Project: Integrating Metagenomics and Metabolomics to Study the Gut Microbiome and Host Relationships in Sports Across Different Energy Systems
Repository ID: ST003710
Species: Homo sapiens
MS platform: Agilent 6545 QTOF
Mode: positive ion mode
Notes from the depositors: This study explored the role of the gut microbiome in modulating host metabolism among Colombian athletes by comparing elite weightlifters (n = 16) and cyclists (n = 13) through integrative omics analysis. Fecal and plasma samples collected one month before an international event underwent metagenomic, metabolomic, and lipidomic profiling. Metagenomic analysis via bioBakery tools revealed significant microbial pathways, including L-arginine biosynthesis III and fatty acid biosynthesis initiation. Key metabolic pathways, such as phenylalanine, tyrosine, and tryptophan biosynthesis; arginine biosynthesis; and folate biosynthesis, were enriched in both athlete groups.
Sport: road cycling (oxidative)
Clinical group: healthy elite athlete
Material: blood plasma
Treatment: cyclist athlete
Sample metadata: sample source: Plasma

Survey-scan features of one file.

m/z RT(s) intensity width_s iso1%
279.232 907 4.1e3 23 -
577.483 907 3.8e3 43 40
515.371 907 3.0e3 6 -
776.574 907 2.3e3 24 -
589.444 907 2.2e3 30 -
503.409 907 2.0e3 9 -
664.458 907 1.8e3 27 -
304.321 907 1.7e3 10 -
404.314 907 1.6e3 5 -
543.398 907 1.5e3 12 -
281.248 908 6.9e3 9 28
263.237 908 6.8e3 4 -
805.615 908 5.7e3 21 -
823.542 908 4.7e3 7 -
597.510 908 4.4e3 21 37
579.498 908 3.6e3 27 -
535.399 908 3.5e3 10 36
802.537 908 3.3e3 44 -
559.473 908 2.6e3 27 -
831.625 908 2.5e3 8 -
779.601 908 2.4e3 15 -
467.375 908 2.3e3 13 -
802.570 908 2.3e3 21 -
561.488 908 2.2e3 50 -
338.377 908 2.1e3 84 -
859.599 908 2.1e3 17 -
299.258 908 2.0e3 7 -
593.477 908 1.8e3 8 -
553.487 908 1.8e3 12 -
573.449 908 1.7e3 13 -
848.553 909 7.6e3 95 -
337.200 909 5.6e3 4 -
846.537 909 5.1e3 53 -
718.580 909 4.9e3 153 -
778.573 909 3.9e3 15 -
814.572 909 3.8e3 18 63
147.080 909 3.6e3 9 -
770.512 909 3.3e3 28 -
794.516 909 3.1e3 9 -
724.527 909 3.0e3 37 -
816.636 909 3.0e3 9 -
789.561 909 2.9e3 12 -
740.560 909 2.6e3 13 -
449.363 909 2.6e3 13 -
463.340 909 2.5e3 9 -
852.555 909 2.2e3 31 -
133.101 909 2.0e3 13 -
559.399 909 2.0e3 20 -
848.623 909 1.9e3 5 -
851.570 909 1.7e3 9 -
754.573 910 5.8e3 54 -
774.565 910 4.2e3 16 77
826.560 910 2.7e3 23 -
872.550 910 2.1e3 76 -
824.613 910 2.1e3 37 -
813.550 910 1.9e3 33 -
700.526 910 1.7e3 20 -
840.643 910 1.6e3 14 -
728.574 910 1.5e3 10 -
751.563 910 1.3e3 7 -
347.280 911 4.0e3 4 -
364.308 911 2.0e3 12 -
844.581 911 1.6e3 10 -
924.484 911 1.5e3 32 -
441.299 912 3.6e3 25 -
829.610 912 3.6e3 4 -
319.299 912 3.5e3 10 -
151.096 912 2.3e3 8 -
283.263 912 1.6e3 18 -
506.361 912 1.3e3 12 -
338.391 912 1.2e3 10 -
716.558 913 5.1e3 12 -
508.459 913 4.1e3 10 33
910.514 913 2.7e3 105 -
224.129 913 2.2e3 33 -
748.582 913 1.7e3 20 -
102.955 913 1.6e3 15 -
890.520 913 1.5e3 12 -
256.300 913 1.4e3 13 -
873.556 913 1.3e3 7 -
733.610 914 5.0e3 84 -
789.672 914 2.5e3 16 -
615.459 914 2.2e3 18 -
821.588 914 2.1e3 21 -
383.204 914 1.6e3 10 -
878.468 914 1.5e3 11 -
930.492 915 3.2e3 91 -
799.634 915 2.2e3 17 -
129.018 915 2.1e3 15 -
447.405 915 2.0e3 11 -
580.502 915 1.8e3 25 -
865.524 915 1.5e3 7 -
442.302 915 1.4e3 8 -
349.294 915 1.4e3 26 -
796.702 915 1.4e3 15 -
721.587 915 1.3e3 16 -
882.492 916 4.2e3 81 -
728.561 916 2.3e3 33 -
575.467 916 1.8e3 18 -
864.501 916 1.4e3 7 -
789.702 916 1.3e3 14 -
672.528 917 3.8e3 7 -
464.432 917 2.9e3 12 -
747.573 917 2.9e3 39 -
773.653 917 2.4e3 8 -
933.511 917 2.3e3 55 73
496.386 917 1.5e3 8 -
854.468 917 1.3e3 9 -
928.479 918 6.5e3 41 -
600.481 918 4.0e3 6 60
403.379 918 2.1e3 13 -
819.572 918 1.9e3 11 -
922.468 918 1.8e3 19 -
441.321 918 1.8e3 13 -
734.645 918 1.7e3 9 -
59.931 918 1.6e3 15 -
230.248 918 1.5e3 14 -
656.496 918 1.4e3 9 -
817.555 918 1.3e3 4 -
735.573 919 5.8e3 125 -
535.398 919 4.5e3 4 -
561.414 919 2.4e3 25 -
87.936 919 1.6e3 13 -
904.519 919 1.3e3 5 -
628.501 920 5.6e3 6 -
912.524 920 1.9e3 15 82
794.517 920 1.8e3 11 -
892.511 920 1.8e3 10 -
925.488 920 1.4e3 9 -
533.456 920 1.4e3 6 -
757.620 921 8.1e3 126 -
888.521 921 2.5e3 18 -
741.562 921 1.7e3 7 -
256.263 921 1.7e3 6 -
825.620 921 1.6e3 21 -
945.456 921 1.6e3 18 -
850.602 921 1.5e3 12 -
896.533 921 1.3e3 9 -
860.545 921 1.2e3 10 -
730.591 922 2.7e3 97 -
264.269 922 2.6e3 39 -
948.483 922 1.8e3 8 -
864.487 922 1.5e3 10 -
98.972 922 1.4e3 24 -
771.518 922 1.3e3 15 -
114.092 922 1.3e3 4 -
584.475 923 6.6e3 6 -
823.530 923 3.9e3 27 -
826.486 923 3.1e3 32 67
888.486 923 2.0e3 12 -
778.584 923 1.8e3 9 -
885.504 923 1.5e3 19 -
840.637 923 1.5e3 17 -
805.662 923 1.3e3 14 -
381.207 924 4.3e3 4 -
133.086 924 3.5e3 30 -
847.541 924 2.5e3 68 -
816.633 924 2.5e3 32 -
944.454 924 2.1e3 44 -
823.603 924 2.0e3 49 -
352.340 924 1.7e3 23 -
794.724 924 1.5e3 12 -
543.431 924 1.2e3 8 -
826.595 924 1.2e3 12 -
184.087 925 4.2e3 6 -
550.630 925 2.1e3 55 -
731.542 925 2.0e3 56 -
831.624 925 1.5e3 14 -
676.594 925 1.4e3 7 -
706.586 926 8.2e3 48 -
717.591 926 7.2e3 72 -
540.448 926 7.2e3 6 36
748.598 926 2.0e3 8 -
892.519 926 1.4e3 5 -
829.679 926 1.3e3 9 -
825.483 927 5.7e3 36 -
820.585 927 4.8e3 13 -
185.078 927 3.9e3 67 -
886.513 927 2.6e3 77 -
748.611 927 2.0e3 76 -
841.457 927 1.6e3 4 -
889.520 927 1.6e3 25 -
948.497 927 1.6e3 7 -
575.466 927 1.5e3 14 -
496.422 928 6.8e3 6 -
741.532 928 5.8e3 58 -
929.482 928 3.6e3 46 -
824.614 928 2.4e3 30 -
536.165 928 1.6e3 36 -
393.322 928 1.4e3 16 -
519.404 929 1.6e3 17 -
536.404 929 1.5e3 6 -
452.395 930 7.5e3 5 -
739.517 930 5.3e3 25 -
435.369 930 3.6e3 6 -
805.499 930 2.7e3 35 -
223.064 931 7.7e3 4 -
355.070 931 6.0e3 4 -
823.469 931 4.9e3 26 64
281.051 931 4.5e3 3 -
297.083 931 2.0e3 8 -
839.442 931 1.6e3 11 -
800.568 931 1.3e3 8 -
391.343 932 6.5e3 6 -
347.316 932 5.7e3 5 -
720.589 932 2.8e3 197 -
408.368 932 2.6e3 6 -
225.043 932 2.4e3 8 -
814.572 932 2.1e3 10 -
771.532 932 1.9e3 10 -
59.931 932 1.8e3 13 -
767.636 932 1.3e3 7 -
740.522 933 3.5e3 75 -
262.253 933 3.0e3 27 -
818.562 933 2.3e3 14 -
107.085 933 2.2e3 11 -
539.429 933 2.2e3 13 -
731.535 933 1.8e3 10 -
114.092 933 1.4e3 7 -
533.457 933 1.3e3 8 -
921.471 933 1.2e3 11 -
468.421 934 4.9e3 8 -
538.424 934 3.8e3 10 -
282.221 934 2.8e3 4 -
719.580 934 2.8e3 125 -
469.424 934 2.5e3 10 -
133.101 934 2.5e3 16 -
104.107 934 2.0e3 41 -
801.485 934 2.0e3 16 -
95.086 934 1.8e3 9 -
284.295 934 1.6e3 8 -
105.070 934 1.5e3 12 -
821.589 935 3.1e3 25 -
728.559 935 2.3e3 28 -
736.576 935 2.1e3 106 -
803.491 935 2.1e3 26 -
842.490 935 1.5e3 15 -
863.502 936 2.1e3 56 87
803.539 936 2.1e3 40 -
888.485 936 1.8e3 6 -
948.486 936 1.4e3 8 -
562.422 936 1.2e3 7 -
835.662 937 3.2e3 21 -
707.589 937 2.1e3 27 -
283.263 937 1.8e3 8 -
774.655 937 1.8e3 9 -
813.041 937 1.6e3 14 -
922.476 937 1.6e3 17 -
102.955 937 1.5e3 9 -
762.681 937 1.5e3 9 -
962.418 937 1.4e3 22 -
794.061 937 1.4e3 11 -
326.397 937 1.2e3 7 -
758.022 938 2.6e3 21 -
898.463 938 2.0e3 41 -
866.507 938 1.5e3 26 -
184.099 939 3.7e3 91 -
734.614 939 2.8e3 17 -
587.456 939 1.3e3 11 -
878.482 939 1.2e3 13 -
899.497 940 2.0e3 51 -
522.424 940 1.9e3 15 -
896.542 940 1.3e3 11 -
798.632 941 4.6e3 70 -
526.483 941 2.3e3 4 -
393.323 941 1.7e3 13 -
121.029 941 1.5e3 13 -
777.571 941 1.4e3 10 -
800.031 941 1.2e3 8 -
879.484 942 1.2e3 6 -
122.054 943 1.7e3 14 -
885.494 943 1.4e3 8 -
503.379 943 1.4e3 26 -
862.500 944 3.4e3 57 -
431.388 944 2.8e3 38 -
722.555 944 1.8e3 23 -
721.584 945 2.0e3 13 -
888.488 945 1.8e3 15 -
864.492 945 1.5e3 6 -
116.972 945 1.5e3 11 -
905.484 945 1.3e3 10 -
293.176 945 1.2e3 10 -
619.491 946 3.7e3 17 49
564.439 946 3.7e3 11 39
59.050 946 3.6e3 87 -
888.521 946 2.1e3 23 -
841.493 946 2.0e3 10 -
263.238 946 1.9e3 12 -
631.482 946 1.5e3 20 -
859.597 946 1.2e3 17 -
860.500 947 7.1e3 64 60
748.574 947 2.5e3 13 -
770.517 947 1.7e3 5 -
900.503 947 1.5e3 16 -
776.571 948 2.0e3 29 -
253.253 948 1.6e3 15 -
491.372 949 5.3e3 5 -
291.234 949 1.8e3 6 -
793.654 949 1.4e3 15 -
912.519 949 1.4e3 24 -
862.633 949 1.3e3 18 -
433.368 950 7.9e3 5 -
451.378 950 3.0e3 4 -
391.357 950 2.8e3 7 -
539.431 950 2.0e3 7 -
813.043 950 1.6e3 9 -
778.581 950 1.5e3 5 -
921.470 950 1.4e3 14 -
520.335 950 1.2e3 7 -
773.624 951 5.3e3 91 -
821.624 951 4.9e3 181 -
719.538 951 2.1e3 18 -
562.417 951 2.1e3 7 -
766.646 951 2.1e3 5 -
628.508 951 1.5e3 16 -
304.334 951 1.4e3 24 -
823.639 952 2.9e3 65 -
960.421 952 2.4e3 57 -
850.605 952 1.5e3 7 -
825.652 952 1.2e3 8 -
422.304 953 8.1e3 9 -
114.092 953 3.6e3 11 -
303.305 953 3.2e3 10 -
254.249 953 3.1e3 9 -
111.117 953 2.9e3 10 -
123.117 953 1.9e3 20 -
735.605 953 1.9e3 9 -
764.517 953 1.7e3 14 -
503.410 954 6.0e3 7 -
720.555 954 4.4e3 88 -
815.695 954 3.4e3 146 -
408.336 954 2.6e3 12 -
791.624 954 1.9e3 73 -
758.299 954 1.9e3 8 -
844.574 954 1.7e3 10 -
840.643 954 1.7e3 15 -
354.195 955 7.4e3 5 -
395.221 955 6.9e3 5 -
561.413 955 6.0e3 8 -
830.612 955 4.1e3 14 -
315.164 955 3.5e3 4 -
1070.732 955 3.2e3 4 -
850.563 955 3.2e3 51 -
754.582 955 3.0e3 11 -
874.553 955 2.0e3 7 -
817.625 955 2.0e3 22 -
844.619 955 1.9e3 52 -
728.577 955 1.8e3 9 -
593.477 955 1.6e3 8 -
800.042 955 1.5e3 15 -
127.148 955 1.4e3 13 -
849.651 955 1.4e3 9 -
823.537 955 7.8e3 21 -
356.189 955 3.3e3 4 -
565.405 955 3.2e3 9 -
815.574 955 2.9e3 10 -
822.482 955 2.9e3 9 -
823.631 955 2.6e3 8 -
203.143 955 2.3e3 5 -
824.606 955 2.2e3 13 -
566.407 955 2.0e3 5 -
591.459 955 1.9e3 36 -
212.238 955 1.8e3 29 -
801.043 955 1.8e3 46 -
842.600 955 1.8e3 13 -
805.051 955 1.7e3 8 -
360.324 956 5.0e3 8 -
822.599 956 4.0e3 28 -
142.123 956 3.5e3 6 -
240.233 956 3.5e3 9 -
789.671 956 3.4e3 19 48
198.186 956 3.4e3 8 -
128.107 956 3.4e3 12 -
282.280 956 3.3e3 8 -
69.070 956 3.2e3 20 -
226.217 956 3.2e3 9 -
156.139 956 2.9e3 7 -
184.170 956 2.8e3 11 -
212.201 956 2.6e3 13 -
268.264 956 2.5e3 9 -
95.086 956 2.4e3 21 -
139.112 956 2.3e3 25 -
423.307 956 2.2e3 7 -
149.133 956 1.3e3 8 -
774.639 957 2.9e3 8 -
170.154 957 2.7e3 12 -
816.637 957 2.4e3 9 -
135.116 957 2.4e3 5 -
856.716 957 2.0e3 47 -
850.617 957 1.6e3 7 -
846.636 957 1.6e3 45 -
861.620 957 1.5e3 9 -
340.394 957 1.4e3 11 -
540.500 958 7.5e3 5 44
116.972 958 1.9e3 15 -
875.653 958 1.6e3 20 -
888.516 958 1.6e3 8 -
496.340 958 1.6e3 9 -
119.086 958 1.4e3 9 -
281.248 959 6.7e3 5 -
